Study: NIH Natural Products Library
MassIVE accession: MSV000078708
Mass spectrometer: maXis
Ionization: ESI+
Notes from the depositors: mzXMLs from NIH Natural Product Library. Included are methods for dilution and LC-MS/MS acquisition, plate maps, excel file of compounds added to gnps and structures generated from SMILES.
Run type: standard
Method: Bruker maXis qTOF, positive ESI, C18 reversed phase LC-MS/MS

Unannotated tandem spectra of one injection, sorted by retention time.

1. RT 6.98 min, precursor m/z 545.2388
|m/z|Int.|
|:-:|:-:|
|96.0970|0.60|
|153.1829|0.84|
|160.9344|0.84|
|184.8875|0.75|
|204.0688|0.76|
|222.0472|0.95|
|223.1459|1.00|
|226.9496|0.56|
|283.3094|0.67|
|340.7431|0.67|
|369.9979|0.58|
|375.2497|0.58|
|418.4378|0.71|
|426.2870|0.58|
|453.6950|0.87|
|468.5590|0.76|
|529.2928|0.60|
|543.5499|0.85|

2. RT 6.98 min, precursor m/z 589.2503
|m/z|Int.|
|:-:|:-:|
|107.9652|0.69|
|127.0786|0.92|
|145.9014|0.73|
|219.1768|1.00|
|249.0727|0.92|
|250.1858|0.92|
|279.1241|0.69|
|282.1147|0.71|
|303.1658|0.73|
|309.3305|0.96|
|310.3044|0.92|
|311.3009|0.67|
|329.2543|0.63|
|358.1499|0.71|
|385.7744|0.69|
|443.7288|0.71|
|546.3608|0.84|
|560.4910|0.61|

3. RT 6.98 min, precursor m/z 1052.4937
|m/z|Int.|
|:-:|:-:|
|198.9636|0.10|
|292.0726|0.08|
|301.6879|0.07|
|393.0401|0.06|
|439.8759|0.06|
|450.9987|0.06|
|537.3932|1.00|
|538.3008|0.07|
|538.3942|0.21|
|538.4485|0.08|
|539.3633|0.07|
|539.3993|0.18|
|540.3969|0.08|
|583.6390|0.06|
|682.6973|0.08|
|723.7385|0.08|
|796.6232|0.06|
|887.6841|0.06|

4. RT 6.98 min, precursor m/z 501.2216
|m/z|Int.|
|:-:|:-:|
|158.9669|0.79|
|252.8752|0.61|
|305.1547|1.00|
|306.1638|0.57|
|345.1179|0.63|
|357.1600|0.57|
|448.8878|0.61|
|456.3319|0.63|
|457.3141|0.19|
|491.6792|0.60|
|498.3301|0.40|
|499.3481|0.60|

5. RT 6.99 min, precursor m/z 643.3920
|m/z|Int.|
|:-:|:-:|
|118.0960|0.52|
|121.0111|1.00|
|124.0478|0.55|
|137.0093|0.42|
|155.0211|0.41|
|182.0756|0.50|
|184.8875|0.41|
|191.0898|0.54|
|226.9556|0.46|
|260.1619|0.43|
|283.2712|0.40|
|304.9774|0.45|
|311.3062|0.42|
|373.2822|0.54|
|373.3245|0.47|
|385.0594|0.52|
|571.0573|0.48|
|585.8914|0.49|

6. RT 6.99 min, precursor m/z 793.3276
|m/z|Int.|
|:-:|:-:|
|156.9674|0.51|
|194.9971|0.43|
|226.9466|0.42|
|250.8852|0.49|
|252.8657|0.43|
|261.0776|0.45|
|284.8188|0.51|
|327.2242|0.43|
|450.1833|0.42|
|462.9495|0.45|
|492.7654|0.55|
|505.1241|0.47|
|524.8059|0.51|
|537.3927|1.00|
|538.2915|0.74|
|538.4030|0.86|
|539.4174|0.43|
|587.7186|0.40|

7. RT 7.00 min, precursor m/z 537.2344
|m/z|Int.|
|:-:|:-:|
|119.0843|1.00|
|184.8847|0.81|
|186.0909|0.72|
|219.1208|0.83|
|263.1236|1.00|
|273.0558|0.64|
|304.1993|0.85|
|315.1791|0.74|
|336.9074|0.85|
|341.3091|0.70|
|385.1783|0.85|
|434.3091|0.77|
|479.4522|0.74|
|492.2354|0.64|
|530.7314|0.72|
|534.3920|0.62|
|535.3535|0.77|
|535.3909|1.00|

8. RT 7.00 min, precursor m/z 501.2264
|m/z|Int.|
|:-:|:-:|
|158.9661|0.60|
|172.1179|0.60|
|184.8871|0.61|
|208.1346|1.00|
|213.9983|0.67|
|219.1444|0.61|
|243.1156|0.37|
|256.2156|0.40|
|270.1236|0.77|
|285.1750|0.63|
|321.1324|0.39|
|414.2914|0.44|
|418.2343|0.53|
|424.6735|0.56|
|439.1749|0.90|
|463.1764|0.47|
|495.9781|0.53|
|499.2420|0.53|

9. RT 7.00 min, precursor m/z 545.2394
|m/z|Int.|
|:-:|:-:|
|130.9942|0.83|
|193.0563|0.33|
|210.0571|0.87|
|237.8534|1.00|
|255.9353|0.50|
|287.8836|0.59|
|325.3439|0.96|
|370.4037|0.48|
|393.2966|0.50|
|414.2914|0.48|
|434.7690|0.85|
|438.2911|0.80|
|455.9233|0.35|
|457.3396|0.80|
|463.2621|0.80|
|500.5851|0.74|
|543.3735|0.41|
|543.4896|0.50|

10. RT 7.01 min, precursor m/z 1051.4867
|m/z|Int.|
|:-:|:-:|
|218.9205|0.12|
|225.8895|0.12|
|259.1773|0.12|
|299.2006|0.11|
|349.1933|0.12|
|366.2708|0.12|
|409.9762|0.12|
|455.2861|0.17|
|499.5437|0.13|
|507.0493|0.12|
|507.2644|0.12|
|537.3904|1.00|
|537.4518|0.17|
|538.3976|0.51|
|539.3937|0.46|
|636.0596|0.12|
|640.8068|0.11|
|828.7176|0.11|

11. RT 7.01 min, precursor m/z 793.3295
|m/z|Int.|
|:-:|:-:|
|147.9835|0.63|
|203.0522|0.84|
|229.9910|0.88|
|273.9511|0.64|
|286.9624|1.00|
|301.1972|0.63|
|317.7850|0.68|
|348.7843|0.77|
|379.7779|0.73|
|381.2920|0.68|
|385.1922|0.61|
|388.1313|0.61|
|480.3111|0.68|
|482.0094|0.63|
|537.3920|0.63|
|538.3906|1.00|
|539.4095|0.73|
|791.3627|0.66|

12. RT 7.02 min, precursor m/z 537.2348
|m/z|Int.|
|:-:|:-:|
|134.9969|1.00|
|201.0125|0.63|
|224.0743|0.80|
|229.0019|0.78|
|279.2204|0.78|
|286.1436|0.90|
|299.1901|0.53|
|321.1572|0.65|
|369.2171|0.57|
|370.1967|0.65|
|432.7750|0.71|
|441.2417|0.90|
|469.3388|0.63|
|480.3628|0.88|
|483.6710|0.82|
|484.7615|0.73|
|485.2568|0.69|
|494.0251|0.71|

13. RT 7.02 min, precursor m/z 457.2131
|m/z|Int.|
|:-:|:-:|
|129.9098|0.71|
|148.0027|0.55|
|184.8928|0.71|
|222.9020|0.39|
|229.0863|1.00|
|229.1526|0.82|
|235.9632|0.69|
|251.9706|0.84|
|261.1225|0.78|
|284.3352|0.73|
|288.1841|0.78|
|333.3948|0.25|
|340.3279|0.51|
|371.1393|0.73|
|393.2175|0.78|
|435.5203|0.94|
|454.2121|0.51|
|455.6682|0.39|

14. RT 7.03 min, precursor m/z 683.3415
|m/z|Int.|
|:-:|:-:|
|123.9391|0.34|
|127.1054|0.36|
|132.9880|0.31|
|148.0875|0.33|
|184.8900|0.29|
|261.1707|0.28|
|277.1026|0.33|
|284.9228|0.38|
|324.9849|0.35|
|353.2683|1.00|
|354.2618|0.47|
|357.1447|0.29|
|371.3541|0.30|
|379.3628|0.33|
|418.1160|0.37|
|537.3979|0.29|
|641.9305|0.32|
|679.2690|0.29|

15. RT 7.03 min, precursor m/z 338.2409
|m/z|Int.|
|:-:|:-:|
|98.0008|0.26|
|101.8704|0.15|
|109.1035|0.17|
|150.0961|0.23|
|152.1083|0.18|
|153.0720|0.21|
|195.0887|0.24|
|208.1144|0.12|
|208.1345|0.07|
|217.1630|0.19|
|218.9881|0.09|
|224.1280|1.00|
|225.1332|0.16|
|267.2037|0.15|
|282.1245|0.14|
|284.9732|0.15|
|321.1215|0.16|
|336.2489|0.47|

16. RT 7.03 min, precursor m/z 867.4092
|m/z|Int.|
|:-:|:-:|
|96.9221|0.15|
|107.9610|0.15|
|136.0070|0.15|
|184.8955|0.13|
|226.9435|0.15|
|292.9983|0.13|
|344.3602|0.22|
|357.3027|0.15|
|432.8454|0.19|
|445.0207|0.14|
|459.0221|0.14|
|475.0692|0.14|
|514.0103|0.24|
|535.8282|0.16|
|537.3862|1.00|
|538.3878|0.46|
|539.3761|0.15|
|539.4067|0.26|

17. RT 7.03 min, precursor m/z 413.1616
|m/z|Int.|
|:-:|:-:|
|130.9987|0.71|
|171.1166|1.00|
|176.1465|0.46|
|182.0809|0.71|
|184.8873|0.32|
|225.9522|0.73|
|231.0303|0.86|
|295.1964|0.68|
|301.1211|0.53|
|331.2071|0.42|
|343.3342|0.73|
|355.7582|0.59|
|380.3752|0.22|
|401.2021|0.71|

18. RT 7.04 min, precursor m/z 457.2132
|m/z|Int.|
|:-:|:-:|
|134.0575|0.31|
|137.1258|0.24|
|184.8877|0.70|
|216.1232|0.70|
|269.2020|0.98|
|296.0179|0.69|
|298.0554|0.41|
|342.1665|0.72|
|368.7663|0.19|
|397.1545|0.43|
|454.4161|0.24|
|455.4519|0.85|
|455.5029|1.00|

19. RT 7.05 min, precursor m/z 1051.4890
|m/z|Int.|
|:-:|:-:|
|129.9802|0.05|
|150.9789|0.07|
|164.8054|0.05|
|217.0488|0.05|
|239.2983|0.05|
|241.1739|0.04|
|344.7927|0.04|
|394.7941|0.06|
|438.1955|0.05|
|507.2915|0.06|
|511.3160|0.06|
|537.0410|0.05|
|537.3920|1.00|
|538.3931|0.37|
|539.3912|0.17|
|540.3853|0.06|
|594.3961|0.05|
|969.7269|0.06|

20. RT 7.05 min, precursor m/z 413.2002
|m/z|Int.|
|:-:|:-:|
|184.8811|0.58|
|225.1125|0.68|
|229.2191|0.70|
|237.2660|0.09|
|240.2599|0.46|
|257.2234|0.39|
|289.8931|0.70|
|297.2725|0.25|
|305.7253|0.37|
|329.1641|0.37|
|354.0300|0.65|
|361.2641|0.47|
|368.0882|0.09|
|371.1498|0.60|
|371.2240|0.53|
|389.0691|1.00|
|391.2864|0.37|
|409.1144|0.26|

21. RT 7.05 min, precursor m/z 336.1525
|m/z|Int.|
|:-:|:-:|
|95.0910|0.14|
|109.0994|0.09|
|137.0955|0.08|
|150.0885|0.22|
|151.0988|0.10|
|151.8900|0.08|
|152.1051|0.16|
|153.1017|0.10|
|157.1218|0.10|
|180.0618|0.11|
|184.8875|0.09|
|194.0811|0.09|
|194.1033|0.12|
|195.0911|0.33|
|217.1368|0.09|
|224.1279|1.00|
|225.1236|0.11|
|225.1411|0.20|

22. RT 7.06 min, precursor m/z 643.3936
|m/z|Int.|
|:-:|:-:|
|106.9502|0.31|
|121.0133|1.00|
|137.0081|0.58|
|155.0234|0.33|
|155.8052|0.32|
|184.9019|0.30|
|186.8819|0.31|
|222.9825|0.33|
|236.0031|0.37|
|255.2322|0.42|
|362.9267|0.31|
|371.1550|0.31|
|373.8054|0.30|
|391.3336|0.36|
|392.3224|0.34|
|407.2889|0.60|
|430.2658|0.33|
|639.3972|0.33|

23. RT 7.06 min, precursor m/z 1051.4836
|m/z|Int.|
|:-:|:-:|
|180.0190|0.03|
|226.9572|0.03|
|226.9681|0.04|
|241.0780|0.04|
|306.8851|0.03|
|324.2142|0.04|
|347.7926|0.04|
|370.7333|0.04|
|372.1564|0.03|
|399.0606|0.03|
|407.4736|0.03|
|537.3941|1.00|
|538.3981|0.32|
|539.3940|0.17|
|540.4106|0.07|
|622.6291|0.03|
|680.9616|0.03|
|742.4533|0.03|

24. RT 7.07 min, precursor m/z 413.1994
|m/z|Int.|
|:-:|:-:|
|112.9538|0.56|
|203.1260|0.78|
|318.0796|0.74|
|356.7314|0.72|
|367.1132|0.17|
|368.1168|0.67|
|371.1473|0.67|
|374.1633|1.00|
|396.4171|0.50|
|407.1603|0.72|

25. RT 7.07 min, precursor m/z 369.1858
|m/z|Int.|
|:-:|:-:|
|116.0674|0.77|
|170.9580|0.28|
|230.9247|0.59|
|282.2852|0.92|
|293.1280|1.00|
|315.0838|0.92|
|324.3145|0.92|
|324.3432|0.64|
|325.2615|0.31|

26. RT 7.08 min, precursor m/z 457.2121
|m/z|Int.|
|:-:|:-:|
|95.0464|0.85|
|105.0793|0.55|
|185.9091|0.96|
|192.9432|0.49|
|203.1827|0.71|
|228.0757|0.89|
|230.8339|0.56|
|256.2188|0.80|
|339.3265|0.58|
|372.1602|1.00|
|389.1633|0.67|
|426.8460|0.67|
|449.7865|0.55|
|455.0824|0.51|
|455.2607|0.56|

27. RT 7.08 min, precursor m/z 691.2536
|m/z|Int.|
|:-:|:-:|
|120.9901|0.78|
|165.0507|0.62|
|173.0880|0.73|
|202.9870|0.56|
|307.8307|0.56|
|309.2787|0.58|
|311.2974|0.52|
|337.0902|0.56|
|343.1243|0.50|
|352.7728|0.69|
|417.2093|1.00|
|463.1851|0.62|
|470.3530|0.69|
|490.8147|0.70|
|511.8246|0.69|
|635.4124|0.62|
|660.2433|0.55|
|689.5248|0.59|

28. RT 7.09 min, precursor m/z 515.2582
|m/z|Int.|
|:-:|:-:|
|107.9693|0.29|
|115.0212|0.29|
|116.0523|0.21|
|128.9520|0.27|
|143.0172|1.00|
|144.0155|0.27|
|144.9269|0.23|
|155.0631|0.27|
|155.1053|0.29|
|160.1224|0.27|
|161.0278|0.27|
|184.8910|0.25|
|186.9607|0.20|
|214.1642|0.29|
|279.1904|0.28|
|336.9438|0.23|
|511.8203|0.21|
|513.4144|0.23|

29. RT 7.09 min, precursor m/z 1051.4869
|m/z|Int.|
|:-:|:-:|
|135.0108|0.04|
|179.1307|0.03|
|184.8900|0.03|
|188.0620|0.03|
|233.9162|0.03|
|264.9183|0.03|
|265.2294|0.03|
|369.2074|0.04|
|372.3251|0.03|
|382.3107|0.03|
|461.5286|0.05|
|480.7908|0.03|
|537.1630|0.04|
|537.3920|1.00|
|538.3949|0.63|
|539.3998|0.14|
|540.3999|0.04|
|541.4265|0.03|

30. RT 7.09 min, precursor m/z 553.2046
|m/z|Int.|
|:-:|:-:|
|105.0710|0.62|
|158.1115|0.85|
|287.2928|0.58|
|292.9132|0.58|
|324.1315|0.62|
|325.2684|0.73|
|333.8129|0.63|
|337.7845|0.80|
|348.3159|0.57|
|398.8218|0.62|
|419.1883|1.00|
|450.1919|0.73|
|518.3286|0.83|
|536.2061|0.67|
|547.3192|0.68|
|550.6227|0.82|
|550.9156|0.72|
|551.6459|0.80|

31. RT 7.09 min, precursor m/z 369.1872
|m/z|Int.|
|:-:|:-:|
|104.0474|0.55|
|133.1027|0.70|
|170.2118|0.16|
|183.1756|0.62|
|186.8981|0.08|
|193.8671|0.52|
|196.8747|0.61|
|217.0926|0.53|
|219.2032|0.48|
|235.1171|0.73|
|239.2519|0.58|
|265.0252|1.00|
|266.9858|0.80|
|283.2489|0.55|
|283.2724|0.27|
|324.3107|0.89|
|324.3410|0.77|

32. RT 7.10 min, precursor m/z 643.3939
|m/z|Int.|
|:-:|:-:|
|121.0089|1.00|
|122.0190|0.31|
|137.0088|0.27|
|153.0019|0.30|
|155.0181|0.69|
|171.0182|0.39|
|184.8873|0.32|
|224.8854|0.29|
|226.9590|0.34|
|233.9771|0.29|
|280.8357|0.28|
|283.2589|0.25|
|375.1801|0.35|
|387.1794|0.26|
|391.2921|0.35|
|393.8176|0.27|
|498.3876|0.31|
|533.0584|0.27|

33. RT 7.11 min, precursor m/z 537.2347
|m/z|Int.|
|:-:|:-:|
|129.9916|1.00|
|135.1173|0.69|
|138.0083|0.86|
|145.0158|0.76|
|181.9522|0.55|
|184.8849|0.88|
|185.0825|0.90|
|275.9280|0.69|
|306.1257|0.55|
|349.8819|0.67|
|370.2546|0.65|
|396.2310|0.90|
|426.1722|0.57|
|427.8790|0.67|
|429.0943|0.78|
|535.2440|0.69|
|535.3591|0.57|
|535.4374|0.84|

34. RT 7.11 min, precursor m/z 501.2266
|m/z|Int.|
|:-:|:-:|
|158.9599|0.60|
|184.8879|0.82|
|185.8842|0.67|
|217.0372|0.53|
|226.9498|0.69|
|290.1203|0.67|
|295.1967|1.00|
|301.2112|0.65|
|338.9602|0.67|
|345.7988|0.49|
|364.2247|0.49|
|386.3574|0.67|
|418.4584|0.76|
|463.1939|0.80|
|467.5259|0.60|
|480.2242|0.58|
|498.2016|0.58|
|499.3564|0.67|

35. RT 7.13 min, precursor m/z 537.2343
|m/z|Int.|
|:-:|:-:|
|158.9687|0.63|
|184.8855|0.52|
|186.0992|0.84|
|197.1236|0.71|
|263.0915|0.52|
|289.2260|0.74|
|319.3482|0.52|
|357.1489|0.73|
|369.2044|0.85|
|374.2212|0.60|
|383.9708|0.69|
|397.2022|0.61|
|415.0699|0.89|
|417.3152|1.00|
|466.2787|0.97|
|529.9619|0.58|
|534.8388|0.60|
|535.2532|0.69|

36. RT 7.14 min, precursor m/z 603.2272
|m/z|Int.|
|:-:|:-:|
|135.0757|0.85|
|164.9843|0.69|
|166.9895|0.75|
|173.0960|0.75|
|180.0031|0.67|
|182.9658|0.69|
|195.0056|0.96|
|198.9946|1.00|
|210.9859|0.83|
|228.9992|0.92|
|263.1173|0.90|
|324.8705|0.96|
|474.1680|0.77|
|537.4046|0.75|
|538.3863|0.71|
|559.1352|0.96|
|585.3470|0.79|
|587.5695|0.73|

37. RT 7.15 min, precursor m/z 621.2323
|m/z|Int.|
|:-:|:-:|
|163.9735|0.44|
|222.9023|0.40|
|243.9730|0.29|
|248.7337|0.40|
|262.8753|0.34|
|265.9595|0.34|
|275.8652|0.31|
|295.0942|0.46|
|311.2941|0.32|
|315.1935|0.40|
|367.1820|0.34|
|424.1654|0.29|
|499.7576|0.45|
|539.4238|0.33|
|575.3557|0.40|
|577.3409|0.33|
|618.4153|0.30|
|619.4366|1.00|

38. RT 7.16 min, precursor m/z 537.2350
|m/z|Int.|
|:-:|:-:|
|120.0812|0.42|
|208.0888|0.53|
|233.0589|0.43|
|256.2539|0.50|
|276.8313|0.54|
|282.0547|0.62|
|304.7864|0.61|
|316.8067|0.47|
|318.1259|0.49|
|326.8284|0.50|
|349.0707|0.50|
|356.8067|0.51|
|369.2124|0.81|
|370.2037|0.42|
|392.1097|1.00|
|480.2373|0.59|
|489.1231|0.50|
|534.3372|0.39|

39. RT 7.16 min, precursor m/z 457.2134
|m/z|Int.|
|:-:|:-:|
|139.1140|1.00|
|182.8957|0.60|
|186.8874|0.55|
|199.1097|0.78|
|201.9421|0.73|
|220.0677|0.91|
|233.9225|0.31|
|240.8866|0.64|
|283.7250|0.25|
|301.7503|0.58|
|317.1646|0.84|
|339.3083|0.76|
|347.3549|0.91|
|360.2813|0.44|
|387.2811|0.60|
|437.1379|0.87|
|437.6791|0.09|
|455.5030|0.45|

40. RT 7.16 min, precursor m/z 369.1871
|m/z|Int.|
|:-:|:-:|
|109.0994|0.67|
|110.1038|0.08|
|143.8819|0.79|
|148.9487|0.16|
|204.1115|0.70|
|217.1008|1.00|
|259.0909|0.84|
|323.7414|0.51|
|324.3173|0.56|
|325.3334|0.59|
|349.3088|0.35|
|356.7503|0.48|
|367.1667|0.70|
|367.3192|0.65|

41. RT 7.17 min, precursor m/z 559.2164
|m/z|Int.|
|:-:|:-:|
|133.0845|1.00|
|171.1064|0.83|
|184.8931|0.69|
|191.0927|0.73|
|229.2342|0.50|
|250.1797|0.73|
|269.8719|0.86|
|293.1042|0.56|
|301.1386|0.81|
|325.2867|0.54|
|378.3250|0.10|
|393.2061|0.73|
|473.0504|0.81|
|487.3333|0.52|
|518.3201|0.40|
|541.3669|0.73|
|552.8794|0.40|
|553.4177|0.67|

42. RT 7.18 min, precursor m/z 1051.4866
|m/z|Int.|
|:-:|:-:|
|537.3944|1.00|
|538.3967|0.30|
|539.3925|0.13|
|540.4012|0.04|

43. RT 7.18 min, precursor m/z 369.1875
|m/z|Int.|
|:-:|:-:|
|103.0854|0.71|
|140.9109|0.08|
|147.1229|0.14|
|158.9536|0.59|
|263.0915|1.00|
|324.3469|0.54|
|325.0642|0.19|
|328.3711|0.37|
|365.8027|0.61|

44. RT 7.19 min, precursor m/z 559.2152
|m/z|Int.|
|:-:|:-:|
|140.0310|0.10|
|184.8848|0.73|
|224.0835|0.90|
|225.0050|0.35|
|296.0316|0.51|
|310.8728|0.10|
|366.1035|0.49|
|368.4148|0.73|
|393.9958|0.65|
|426.8586|0.71|
|446.1808|0.51|
|482.2063|0.53|
|494.2159|0.73|
|501.1681|0.51|
|557.3153|0.59|
|557.3858|1.00|

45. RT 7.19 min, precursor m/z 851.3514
|m/z|Int.|
|:-:|:-:|
|175.9566|0.15|
|180.9549|0.15|
|181.9522|0.17|
|243.9264|0.18|
|252.8689|0.13|
|252.9861|0.14|
|335.2438|0.16|
|372.1667|0.13|
|444.8239|0.15|
|490.9692|0.13|
|537.3940|1.00|
|538.3930|0.36|
|539.3744|0.13|
|541.3854|0.23|
|594.8525|0.14|
|694.0078|0.15|
|807.9638|0.13|
|848.5388|0.15|

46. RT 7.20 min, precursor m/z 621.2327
|m/z|Int.|
|:-:|:-:|
|170.9372|0.75|
|172.9206|0.73|
|188.9500|0.62|
|240.9607|0.55|
|242.9606|0.50|
|329.0992|0.91|
|346.7802|0.83|
|410.1619|0.69|
|432.3657|0.91|
|538.4113|0.59|
|577.3318|0.91|
|578.3480|0.69|
|579.3278|0.86|
|584.3704|0.69|
|589.3364|0.55|
|591.3674|0.59|
|618.4327|0.59|
|619.4321|1.00|

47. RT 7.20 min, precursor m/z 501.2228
|m/z|Int.|
|:-:|:-:|
|95.0852|0.82|
|136.0629|1.00|
|153.0746|0.49|
|157.0922|0.37|
|158.9787|0.52|
|175.9487|0.63|
|187.9146|0.48|
|195.0750|0.69|
|236.1316|0.72|
|255.2355|0.42|
|259.9566|0.35|
|370.2316|0.43|
|388.1237|0.62|
|390.1888|0.51|
|435.1802|0.60|
|456.3487|0.60|
|498.2682|0.38|
|499.3661|0.62|

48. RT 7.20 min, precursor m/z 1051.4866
|m/z|Int.|
|:-:|:-:|
|537.3920|1.00|
|538.3974|0.44|
|539.3942|0.17|
|540.3989|0.04|

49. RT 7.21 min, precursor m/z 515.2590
|m/z|Int.|
|:-:|:-:|
|97.0083|0.19|
|105.0036|0.30|
|115.0213|0.81|
|129.9824|0.17|
|133.0339|0.32|
|143.0164|1.00|
|161.0271|0.27|
|184.8955|0.21|
|194.1198|0.19|
|252.8751|0.19|
|273.1775|0.28|
|417.1034|0.32|
|421.3047|0.19|
|429.2919|0.16|
|433.3053|0.27|
|458.2125|0.17|
|495.5349|0.24|
|515.2563|0.16|

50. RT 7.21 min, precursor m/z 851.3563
|m/z|Int.|
|:-:|:-:|
|143.0142|0.11|
|194.9498|0.09|
|269.8521|0.08|
|273.9379|0.10|
|331.2072|0.09|
|335.2243|0.09|
|351.1597|0.09|
|378.1660|0.09|
|431.7572|0.09|
|479.6788|0.09|
|489.5498|0.09|
|537.3961|1.00|
|538.3954|0.84|
|538.4669|0.11|
|539.3920|0.15|
|614.4172|0.09|
|766.6274|0.10|
|848.6599|0.08|

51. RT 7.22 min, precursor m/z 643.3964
|m/z|Int.|
|:-:|:-:|
|118.9996|0.27|
|121.0158|1.00|
|122.0144|0.29|
|122.1004|0.32|
|137.0069|0.89|
|156.9500|0.29|
|184.9794|0.32|
|255.1780|0.28|
|283.2649|0.57|
|335.0978|0.26|
|383.3077|0.28|
|387.2103|0.27|
|391.3062|0.29|
|393.3203|0.31|
|608.3641|0.31|
|614.3826|0.29|
|639.5529|0.29|
|641.3611|0.29|

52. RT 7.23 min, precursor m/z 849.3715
|m/z|Int.|
|:-:|:-:|
|135.0038|0.11|
|142.9308|0.11|
|184.8901|0.09|
|218.9204|0.11|
|240.8987|0.09|
|281.0992|0.10|
|337.0863|0.10|
|390.8334|0.10|
|456.8288|0.09|
|505.2044|0.11|
|537.3082|0.09|
|537.3925|1.00|
|538.3973|0.42|
|539.3943|0.12|
|583.9465|0.10|
|624.9501|0.11|
|719.7013|0.10|
|846.6173|0.12|

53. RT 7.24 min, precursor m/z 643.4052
|m/z|Int.|
|:-:|:-:|
|104.9772|0.17|
|118.9996|0.19|
|121.0115|0.31|
|122.0124|0.16|
|128.9543|0.17|
|131.1630|0.21|
|138.0105|0.18|
|153.0031|0.18|
|171.0164|0.36|
|219.0589|0.18|
|242.8363|0.22|
|335.1888|0.21|
|347.7924|0.26|
|374.2978|0.17|
|385.3131|0.17|
|392.2433|0.18|
|606.8972|0.20|
|641.4301|1.00|

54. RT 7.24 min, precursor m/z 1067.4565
|m/z|Int.|
|:-:|:-:|
|128.9543|0.44|
|214.9660|0.46|
|259.1772|0.43|
|276.9536|0.46|
|284.1071|0.47|
|329.2433|0.40|
|341.1545|0.45|
|434.8519|0.39|
|465.2173|0.43|
|519.4031|0.49|
|536.7408|0.40|
|537.3887|0.40|
|549.4352|0.40|
|553.3708|1.00|
|554.4336|0.53|
|555.3723|0.40|
|556.3567|0.44|
|559.2899|0.48|

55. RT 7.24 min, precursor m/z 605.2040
|m/z|Int.|
|:-:|:-:|
|112.8987|0.49|
|158.9585|0.53|
|184.8888|0.59|
|197.9849|0.65|
|202.9018|0.65|
|207.1107|0.51|
|229.9306|0.78|
|325.2182|0.46|
|330.1287|0.49|
|379.7584|0.51|
|387.9939|0.58|
|406.1286|0.47|
|445.2853|0.46|
|462.2515|0.52|
|462.3413|0.46|
|537.3924|0.67|
|538.3856|0.46|
|603.4153|1.00|

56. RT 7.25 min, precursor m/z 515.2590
|m/z|Int.|
|:-:|:-:|
|105.0032|0.23|
|107.9696|0.23|
|115.0204|0.19|
|119.0126|0.17|
|128.9543|0.19|
|142.8595|0.11|
|143.0159|1.00|
|144.0227|0.19|
|158.9635|0.11|
|161.0253|0.14|
|169.2111|0.16|
|184.8820|0.13|
|185.8846|0.20|
|232.0238|0.18|
|250.8599|0.10|
|273.1873|0.17|
|306.2717|0.17|
|513.4203|0.12|

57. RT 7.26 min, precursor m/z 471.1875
|m/z|Int.|
|:-:|:-:|
|116.0524|1.00|
|129.9825|0.75|
|170.0951|0.35|
|180.8771|0.10|
|187.0664|0.63|
|213.1461|0.10|
|266.7031|0.25|
|280.2224|0.67|
|295.2820|0.19|
|300.2411|1.00|
|346.7763|0.83|
|438.7829|0.88|
|454.2377|0.63|
|469.3967|0.94|

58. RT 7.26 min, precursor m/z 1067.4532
|m/z|Int.|
|:-:|:-:|
|262.8686|0.28|
|303.1484|0.31|
|346.7948|0.26|
|395.7871|0.26|
|423.0140|0.29|
|537.3892|0.39|
|553.2405|0.77|
|553.3661|1.00|
|553.4173|0.28|
|554.2615|0.43|
|554.3646|0.39|
|554.3996|0.26|
|555.2764|0.32|
|555.3820|0.35|
|579.7364|0.28|
|611.8053|0.35|
|647.8593|0.27|
|698.9709|0.27|

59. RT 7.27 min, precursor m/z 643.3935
|m/z|Int.|
|:-:|:-:|
|118.9978|0.42|
|121.0111|0.53|
|137.0053|0.75|
|138.0081|0.46|
|145.9615|0.45|
|152.9997|0.52|
|172.0239|0.46|
|177.1121|0.46|
|201.0661|0.41|
|283.2617|0.62|
|407.2927|0.80|
|448.1543|0.44|
|523.9717|0.43|
|606.3896|0.82|
|622.4103|0.50|
|640.3685|0.50|
|640.4234|0.50|
|641.4313|1.00|

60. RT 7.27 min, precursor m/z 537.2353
|m/z|Int.|
|:-:|:-:|
|148.0778|0.36|
|169.0583|0.50|
|184.8819|0.79|
|185.8873|0.48|
|343.3121|0.49|
|345.9279|0.37|
|369.2050|0.48|
|370.2236|0.40|
|372.1638|0.38|
|433.7361|0.41|
|438.8745|0.43|
|445.2895|0.36|
|457.3486|1.00|
|499.3033|0.31|
|520.7193|0.35|
|525.4670|0.48|
|531.9929|0.35|
|535.3032|0.33|
